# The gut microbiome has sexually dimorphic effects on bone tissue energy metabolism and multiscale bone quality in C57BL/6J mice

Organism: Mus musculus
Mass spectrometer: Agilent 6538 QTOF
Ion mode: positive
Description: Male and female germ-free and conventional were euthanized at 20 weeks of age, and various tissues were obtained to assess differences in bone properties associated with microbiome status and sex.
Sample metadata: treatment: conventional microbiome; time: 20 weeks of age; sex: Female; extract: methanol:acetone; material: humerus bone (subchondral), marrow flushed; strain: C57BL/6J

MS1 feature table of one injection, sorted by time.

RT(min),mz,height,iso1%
0.18,135.102,3.3e3,-
0.18,252.965,2.5e3,-
0.18,1042.789,2.2e3,-
0.18,190.039,2.1e3,-
0.18,515.882,1.6e3,-
0.21,243.936,4.5e3,-
0.21,256.957,4.4e3,-
0.21,906.816,3.8e3,-
0.21,291.116,2.8e3,-
0.21,101.114,2.8e3,-
0.21,213.144,1.9e3,-
0.21,273.160,1.6e3,-
0.23,331.204,2.5e3,-
0.23,104.104,2.3e3,-
0.23,139.100,2.2e3,-
0.23,284.326,1.8e3,-
0.23,146.999,1.8e3,-
0.23,104.012,1.4e3,-
0.23,122.172,1.4e3,-
0.23,176.025,1.3e3,-
0.25,231.058,3.9e3,-
0.25,103.998,3.1e3,-
0.25,242.922,2.8e3,-
0.25,136.159,1.8e3,-
0.25,447.901,1.7e3,-
0.25,332.325,1.1e3,-
0.27,217.077,2.4e3,-
0.27,226.210,2.0e3,-
0.27,787.831,1.3e3,-
0.30,176.141,5.1e3,-
0.30,122.160,4.0e3,-
0.30,131.927,3.3e3,-
0.30,152.115,2.8e3,-
0.30,166.128,2.7e3,-
0.30,274.058,2.5e3,-
0.30,583.873,2.2e3,-
0.32,176.062,5.4e3,-
0.32,216.918,4.2e3,-
0.32,215.119,3.7e3,-
0.32,254.244,2.4e3,-
0.32,163.130,2.0e3,-
0.32,296.289,1.8e3,-
0.32,608.866,1.8e3,-
0.32,191.024,1.8e3,-
0.34,198.125,3.1e3,-
0.34,124.148,2.0e3,-
0.34,240.230,1.8e3,-
0.34,336.925,1.5e3,-
0.34,337.097,1.2e3,-
0.36,131.959,4.7e3,-
0.36,291.110,2.9e3,-
0.36,389.243,2.5e3,-
0.36,128.140,2.3e3,-
0.36,312.033,2.3e3,-
0.36,252.959,1.9e3,-
0.36,133.980,1.9e3,-
0.36,323.039,1.7e3,-
0.39,164.139,5.4e3,-
0.39,139.121,2.8e3,-
0.39,188.026,2.6e3,-
0.39,106.955,1.9e3,-
0.39,203.061,1.6e3,-
0.41,107.965,5.3e3,-
0.41,289.155,4.1e3,-
0.41,107.070,3.6e3,-
0.41,104.958,3.5e3,-
0.41,120.078,2.4e3,-
0.41,431.060,2.4e3,-
0.41,227.027,2.0e3,-
0.43,288.150,2.3e3,-
0.43,262.129,1.5e3,-
0.46,146.978,4.3e3,-
0.46,268.958,3.4e3,-
0.46,161.013,2.9e3,-
0.46,133.956,2.6e3,-
0.46,204.058,2.6e3,-
0.46,213.007,2.1e3,-
0.46,447.283,1.3e3,-
0.48,130.155,4.8e3,-
0.50,151.126,4.6e3,-
0.52,106.062,3.0e3,-
0.52,162.012,2.9e3,-
0.52,191.024,2.0e3,-
0.52,608.883,1.3e3,-
0.55,230.979,1.6e3,-
0.57,175.030,4.7e3,-
0.57,245.095,3.3e3,-
0.57,262.129,2.0e3,-
0.59,298.965,4.5e3,-
0.59,134.016,4.3e3,-
0.59,111.088,2.6e3,-
0.59,233.072,2.1e3,-
0.61,214.136,6.0e3,-
0.61,255.054,3.6e3,-
0.61,291.116,3.4e3,-
0.61,252.965,2.6e3,-
0.61,317.116,2.0e3,-
0.61,273.160,1.4e3,-
0.64,176.025,1.8e3,-
0.64,165.009,1.7e3,-
